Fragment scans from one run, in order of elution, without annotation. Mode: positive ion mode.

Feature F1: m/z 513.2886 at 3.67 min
	70.0718 (246)
	72.0872 (110)
	84.0499 (72)
	86.1027 (49)
	98.0654 (43)
	101.0758 (50)
	120.0853 (262)
	126.0597 (93)
	148.0645 (61)
	167.1220 (89)
	171.1534 (314)
	172.1563 (35)
	181.1008 (59)
	195.1168 (159)
	199.1475 (89)
	209.0952 (89)
	217.1370 (310)
	218.1402 (41)
	227.1059 (55)
	233.1684 (52)
	245.1186 (999)
	246.1225 (138)
	314.1890 (47)
	342.1834 (400)
	343.1867 (104)
	355.1637 (52)
	358.2141 (128)
	359.2153 (40)
	375.2406 (56)
	427.2717 (171)
	428.2759 (48)
	455.2664 (342)
	456.2700 (110)
	472.2939 (156)
	473.2961 (47)
	486.2718 (59)

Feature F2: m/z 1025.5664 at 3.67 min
	199.1480 (30)
	245.1159 (68)
	342.1841 (86)
	355.1637 (35)
	373.1738 (58)
	455.2668 (119)
	456.2718 (34)
	486.2710 (38)
	555.3299 (33)
	583.3243 (350)
	584.3266 (121)
	653.4037 (90)
	654.4058 (46)
	682.3956 (64)
	683.3985 (37)
	781.4623 (410)
	782.4640 (208)
	783.4661 (45)
	827.4306 (999)
	828.4323 (493)
	829.4344 (113)
	1025.5673 (697)

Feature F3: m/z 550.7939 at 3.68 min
	70.0714 (178)
	86.1037 (39)
	120.0849 (48)
	133.0654 (82)
	136.0806 (381)
	137.0832 (53)
	155.0869 (271)
	156.0892 (30)
	183.1530 (234)
	184.1549 (33)
	211.1467 (47)
	213.0906 (153)
	217.1378 (238)
	218.1416 (37)
	229.1579 (50)
	230.1170 (999)
	231.1187 (143)
	233.1297 (39)
	235.1481 (193)
	240.1749 (59)
	245.1313 (184)
	252.1381 (146)
	261.1253 (31)
	263.1412 (120)
	302.1523 (43)
	326.2094 (55)
	337.2261 (394)
	338.2298 (118)
	342.1800 (31)
	360.1912 (48)
	365.2206 (242)
	366.2246 (59)
	399.2047 (88)
	400.2067 (35)
	439.2922 (32)
	484.2905 (32)

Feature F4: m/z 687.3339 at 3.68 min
	70.0720 (173)
	86.1022 (67)
	120.0858 (58)
	167.0861 (105)
	183.1515 (99)
	185.0957 (102)
	195.1143 (69)
	211.1473 (68)
	212.1078 (121)
	212.1447 (59)
	215.1429 (96)
	217.0850 (224)
	229.1585 (999)
	230.1161 (59)
	230.1622 (112)
	244.1297 (57)
	269.1086 (108)
	278.1511 (59)
	288.1221 (97)
	314.1396 (53)
	323.1705 (80)
	326.1713 (54)
	331.1657 (87)
	360.1930 (84)
	380.1718 (66)
	428.2157 (186)
	429.2202 (66)
	440.2529 (201)
	485.2406 (63)
	516.2062 (60)
	534.2195 (220)
	535.2338 (60)
	587.8167 (64)
	588.3234 (56)
	647.3041 (60)
	685.3721 (90)

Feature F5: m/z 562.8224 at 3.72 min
	70.0717 (412)
	72.0870 (253)
	84.0504 (139)
	101.0762 (132)
	118.0912 (162)
	120.0856 (414)
	126.0594 (151)
	167.1228 (148)
	171.1534 (999)
	172.1560 (121)
	195.1165 (248)
	199.1116 (759)
	199.1474 (343)
	209.0956 (125)
	214.1424 (109)
	217.1372 (417)
	227.1062 (722)
	228.1089 (98)
	229.1212 (310)
	245.1305 (652)
	247.1316 (142)
	292.1697 (211)
	326.1745 (205)
	342.1836 (786)
	343.1870 (180)
	344.1846 (861)
	345.1873 (161)
	358.2155 (279)
	427.2724 (395)
	428.2761 (122)
	455.2668 (925)
	456.2701 (288)
	472.2939 (492)
	473.2952 (127)
	486.2720 (218)
	555.3305 (288)

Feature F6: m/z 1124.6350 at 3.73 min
	199.1481 (31)
	342.1833 (82)
	344.1837 (91)
	454.2310 (40)
	455.2675 (98)
	472.2417 (96)
	555.3319 (33)
	583.3242 (374)
	584.3280 (115)
	585.3286 (38)
	653.4036 (86)
	654.4084 (36)
	682.3934 (37)
	781.4612 (537)
	782.4634 (225)
	783.4681 (59)
	827.4310 (52)
	926.4975 (999)
	927.5017 (487)
	928.5039 (142)
	929.5070 (34)
	1124.6355 (946)

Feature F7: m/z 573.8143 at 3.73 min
	70.0718 (314)
	72.0874 (157)
	110.0764 (87)
	116.0761 (98)
	120.0853 (121)
	126.0583 (65)
	167.1232 (47)
	171.1537 (580)
	172.1536 (61)
	187.1111 (166)
	195.1171 (49)
	199.1466 (289)
	211.1472 (48)
	215.1425 (127)
	217.1366 (134)
	227.1066 (74)
	229.1571 (88)
	245.1319 (150)
	247.1456 (46)
	251.1565 (47)
	302.1528 (176)
	342.1808 (75)
	344.1867 (65)
	366.1658 (68)
	376.6854 (67)
	425.2105 (100)
	425.7067 (69)
	426.2213 (290)
	426.7218 (153)
	455.2719 (68)
	474.7462 (999)
	475.2485 (486)
	475.7516 (145)
	486.2762 (51)
	508.2368 (46)
	572.0291 (68)

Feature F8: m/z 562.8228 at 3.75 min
	70.0715 (420)
	72.0870 (276)
	84.0500 (163)
	101.0758 (146)
	118.0907 (210)
	120.0859 (429)
	126.0594 (150)
	167.1221 (128)
	171.1533 (999)
	172.1555 (111)
	195.1153 (259)
	199.1113 (634)
	199.1477 (370)
	209.0954 (118)
	217.1374 (385)
	227.1059 (736)
	229.1214 (349)
	245.1299 (686)
	246.1333 (117)
	247.1322 (115)
	292.1696 (188)
	326.1730 (193)
	342.1833 (838)
	343.1858 (188)
	344.1844 (732)
	345.1870 (122)
	358.2137 (287)
	359.2152 (115)
	427.2727 (390)
	455.2670 (904)
	456.2710 (258)
	472.2932 (509)
	473.2951 (130)
	486.2714 (243)
	555.3306 (301)
	556.3317 (118)

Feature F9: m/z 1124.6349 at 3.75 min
	342.1834 (91)
	344.1834 (122)
	454.2312 (41)
	455.2289 (33)
	455.2677 (136)
	456.2690 (33)
	472.2422 (104)
	472.2912 (46)
	486.2736 (32)
	555.3276 (34)
	583.3241 (424)
	584.3259 (149)
	585.3304 (43)
	653.4012 (91)
	654.4073 (42)
	682.3918 (46)
	781.4602 (535)
	782.4642 (245)
	783.4684 (57)
	827.4285 (62)
	828.4327 (31)
	926.4991 (999)
	927.4998 (528)
	928.5044 (177)
	929.5062 (36)
	1124.6345 (799)

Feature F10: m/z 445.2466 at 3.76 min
	70.0720 (235)
	72.0860 (37)
	110.0743 (35)
	116.0754 (57)
	119.0534 (61)
	120.0858 (73)
	127.0910 (126)
	129.1055 (43)
	136.0803 (999)
	137.0838 (107)
	155.0855 (330)
	183.1529 (39)
	217.1362 (338)
	218.1388 (47)
	229.1570 (406)
	233.1308 (38)
	235.1465 (223)
	238.1343 (35)
	245.1312 (295)
	246.1308 (34)
	252.1354 (36)
	263.1429 (78)
	286.1797 (207)
	302.1549 (76)
	337.2177 (37)
	371.2094 (42)
	383.2309 (181)
	384.2338 (62)
	399.2066 (175)

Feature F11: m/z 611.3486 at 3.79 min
	70.0714 (139)
	84.0480 (62)
	86.1025 (122)
	102.0597 (55)
	110.0758 (53)
	116.0753 (60)
	120.0857 (61)
	148.0636 (94)
	169.1384 (168)
	171.1528 (82)
	197.1312 (277)
	199.1483 (160)
	201.1244 (77)
	212.1050 (70)
	215.1420 (55)
	217.1377 (70)
	227.1030 (141)
	229.1585 (84)
	245.1160 (999)
	246.1203 (229)
	296.1990 (475)
	298.2122 (77)
	342.1839 (224)
	344.1853 (128)
	355.1629 (60)
	358.2090 (58)
	368.2791 (61)
	393.2523 (79)
	395.2693 (175)
	427.2665 (128)
	455.2637 (185)
	456.2711 (66)
	472.2936 (83)
	555.3334 (105)
	583.3248 (349)
	584.3246 (144)

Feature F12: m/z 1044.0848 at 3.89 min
	70.0718 (32)
	101.0757 (37)
	200.1444 (35)
	215.1463 (30)
	228.1353 (35)
	245.1163 (999)
	246.1196 (100)
	342.1828 (86)
	355.1635 (69)
	356.1471 (31)
	373.1719 (55)
	455.2691 (79)
	456.2693 (53)
	472.2881 (48)
	486.2654 (33)
	555.3307 (32)
	583.3234 (240)
	584.3321 (71)
	638.3551 (52)
	682.3887 (36)
	827.4316 (271)
	828.4337 (151)
	829.4309 (38)
	865.4849 (32)
	926.4923 (39)
	1032.6130 (54)
	1033.6105 (56)

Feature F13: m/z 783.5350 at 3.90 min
	86.1024 (107)
	171.1171 (66)
	185.1328 (294)
	186.1337 (68)
	199.1831 (59)
	213.1623 (77)
	227.1801 (257)
	229.1566 (53)
	253.1959 (87)
	284.2011 (70)
	298.2154 (970)
	299.2190 (160)
	326.2134 (88)
	326.2433 (69)
	340.2614 (172)
	341.2588 (56)
	383.3020 (186)
	397.2820 (207)
	411.2986 (999)
	412.2992 (241)
	468.3195 (59)
	482.3734 (79)
	496.3907 (145)
	510.3661 (251)
	511.3678 (116)
	524.3809 (634)
	525.3826 (193)
	581.4056 (129)
	582.4052 (69)
	595.4207 (109)
	623.4504 (289)
	624.4529 (146)
	666.4911 (58)
	694.4912 (151)
	695.4877 (74)
	783.5281 (121)

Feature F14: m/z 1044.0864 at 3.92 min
	229.1605 (36)
	245.1170 (999)
	246.1192 (153)
	247.1189 (32)
	314.1898 (45)
	342.1834 (67)
	355.1607 (62)
	356.1528 (38)
	373.1735 (56)
	374.1664 (33)
	455.2695 (83)
	456.2722 (61)
	472.2919 (45)
	486.2620 (36)
	537.2966 (36)
	583.3212 (357)
	584.3307 (92)
	638.3528 (49)
	682.3878 (45)
	810.4069 (32)
	827.4265 (435)
	828.4351 (213)
	829.4305 (37)
	865.4810 (100)
	926.4940 (46)
	933.5447 (49)
	934.5359 (42)
	1032.6050 (99)
	1033.6353 (34)

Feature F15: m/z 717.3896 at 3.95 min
	70.0714 (99)
	86.0997 (61)
	169.1371 (120)
	197.1337 (102)
	209.0980 (69)
	217.1355 (55)
	227.1085 (52)
	229.1576 (123)
	230.1168 (85)
	244.1311 (118)
	245.1169 (999)
	246.1135 (67)
	281.2242 (111)
	296.1992 (78)
	310.1428 (184)
	311.1421 (57)
	342.1841 (112)
	343.1834 (67)
	381.2167 (296)
	382.2180 (56)
	409.2097 (414)
	410.2176 (177)
	427.2718 (103)
	455.2610 (128)
	456.2627 (55)
	472.2931 (72)
	480.2853 (59)
	508.2743 (390)
	509.2786 (130)
	538.3067 (55)
	555.3292 (65)
	583.3211 (369)
	584.3232 (117)
	607.3458 (127)
	682.3981 (94)
	714.3527 (56)

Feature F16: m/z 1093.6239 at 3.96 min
	199.1108 (74)
	200.1429 (30)
	227.1071 (201)
	228.1389 (36)
	229.1196 (38)
	245.1166 (48)
	247.1324 (69)
	325.1880 (31)
	326.1727 (38)
	342.1805 (40)
	344.1259 (34)
	344.1837 (999)
	345.1885 (157)
	346.1900 (45)
	409.2523 (35)
	454.2320 (43)
	472.2430 (99)
	472.2910 (53)
	583.3265 (257)
	584.3245 (94)
	585.3306 (32)
	638.3539 (65)
	639.3530 (33)
	865.4786 (101)
	926.4966 (433)
	927.5048 (218)
	928.5048 (129)
	1025.5609 (40)
	1032.6028 (72)
	1033.6138 (46)

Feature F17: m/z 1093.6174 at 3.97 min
	70.0699 (40)
	199.1150 (39)
	227.1067 (188)
	229.1228 (38)
	247.1323 (82)
	308.1981 (31)
	326.1773 (35)
	343.1843 (49)
	344.1839 (999)
	345.1866 (145)
	376.1934 (32)
	454.2327 (48)
	455.2643 (49)
	472.2425 (84)
	555.3380 (44)
	583.3253 (321)
	584.3262 (89)
	585.3271 (51)
	638.3500 (33)
	682.3956 (33)
	865.4815 (75)
	866.4901 (52)
	926.4979 (332)
	927.4939 (238)
	928.4996 (99)
	1025.5592 (52)
	1026.5692 (35)
	1032.6082 (95)
	1033.6115 (63)

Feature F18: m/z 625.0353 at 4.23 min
	477.9901 (42)
	540.0068 (106)
	558.0161 (33)
	622.0291 (999)
	623.0317 (187)

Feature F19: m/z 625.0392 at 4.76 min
	477.9901 (43)
	540.0065 (115)
	558.0161 (41)
	622.0292 (999)
	623.0325 (185)

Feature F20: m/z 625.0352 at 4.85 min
	477.9900 (39)
	540.0060 (101)
	558.0170 (36)
	622.0292 (999)
	623.0320 (181)

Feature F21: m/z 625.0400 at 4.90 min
	477.9897 (43)
	540.0067 (110)
	558.0165 (37)
	622.0292 (999)
	623.0322 (192)

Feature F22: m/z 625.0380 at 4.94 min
	477.9903 (42)
	540.0067 (103)
	558.0173 (34)
	622.0294 (999)
	623.0324 (187)

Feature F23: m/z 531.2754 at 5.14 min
	116.0756 (43)
	118.0917 (133)
	119.0905 (999)
	120.0938 (88)
	129.0607 (36)
	133.0688 (141)
	135.0855 (116)
	263.1330 (55)
	437.1952 (114)

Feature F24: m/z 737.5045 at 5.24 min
	737.4067 (39)
	737.5020 (999)

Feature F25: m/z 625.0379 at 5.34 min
	477.9893 (39)
	540.0064 (103)
	558.0176 (36)
	622.0295 (999)
	623.0323 (183)

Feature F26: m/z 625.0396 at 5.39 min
	477.9902 (36)
	540.0067 (104)
	558.0165 (34)
	622.0294 (999)
	623.0316 (185)

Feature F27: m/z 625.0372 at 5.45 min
	477.9902 (41)
	540.0063 (107)
	558.0165 (38)
	622.0295 (999)
	623.0327 (188)

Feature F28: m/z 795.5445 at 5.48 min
	795.3969 (20)
	795.5460 (999)

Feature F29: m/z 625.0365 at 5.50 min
	477.9899 (39)
	540.0068 (100)
	558.0182 (37)
	622.0294 (999)
	623.0322 (185)

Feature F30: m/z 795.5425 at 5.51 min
	795.3925 (14)
	795.5445 (999)

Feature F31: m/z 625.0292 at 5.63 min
	477.9895 (37)
	540.0072 (103)
	558.0158 (33)
	622.0295 (999)
	623.0324 (181)

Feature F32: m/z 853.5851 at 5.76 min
	117.0975 (30)
	853.5846 (999)

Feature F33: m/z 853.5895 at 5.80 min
	807.9976 (44)
	853.5856 (999)

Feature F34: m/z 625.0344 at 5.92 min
	477.9903 (40)
	540.0069 (110)
	558.0175 (35)
	622.0295 (999)
	623.0323 (178)

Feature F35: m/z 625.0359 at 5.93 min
	477.9905 (38)
	540.0069 (105)
	558.0184 (33)
	622.0298 (999)
	623.0328 (183)

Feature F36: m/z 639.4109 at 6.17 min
	639.4089 (999)

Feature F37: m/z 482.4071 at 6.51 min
	89.0656 (672)
	133.0909 (999)
	167.0613 (118)
	177.1155 (386)
	195.1277 (157)
	223.0671 (845)
	224.0679 (132)
	225.0470 (579)
	226.0461 (230)
	281.0503 (128)
	283.1785 (606)
	299.0638 (701)
	300.0632 (343)

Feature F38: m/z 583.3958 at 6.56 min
	117.0957 (22)
	123.1190 (20)
	175.1315 (10)
	311.2940 (22)
	368.3548 (116)
	369.3552 (25)
	558.0176 (34)
	583.3954 (999)

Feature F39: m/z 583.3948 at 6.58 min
	81.0400 (9)
	117.0946 (21)
	123.1207 (22)
	175.1367 (12)
	311.2983 (12)
	368.3564 (54)
	369.3583 (16)
	389.2538 (9)
	429.2851 (9)
	558.0144 (23)
	583.3952 (999)

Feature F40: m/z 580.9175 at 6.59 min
	117.0975 (608)
	123.1196 (174)
	175.1377 (418)
	233.1765 (199)
	311.2982 (352)
	314.2024 (136)
	368.3587 (999)
	369.3546 (143)
	371.2464 (145)

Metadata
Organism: Staphylococcus aureus
MS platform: maXis
Preparation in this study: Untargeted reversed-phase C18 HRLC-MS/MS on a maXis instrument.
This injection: method: RP-C18 untargeted HRLC-MS/MS, maXis; medium: CA-MHB
Title: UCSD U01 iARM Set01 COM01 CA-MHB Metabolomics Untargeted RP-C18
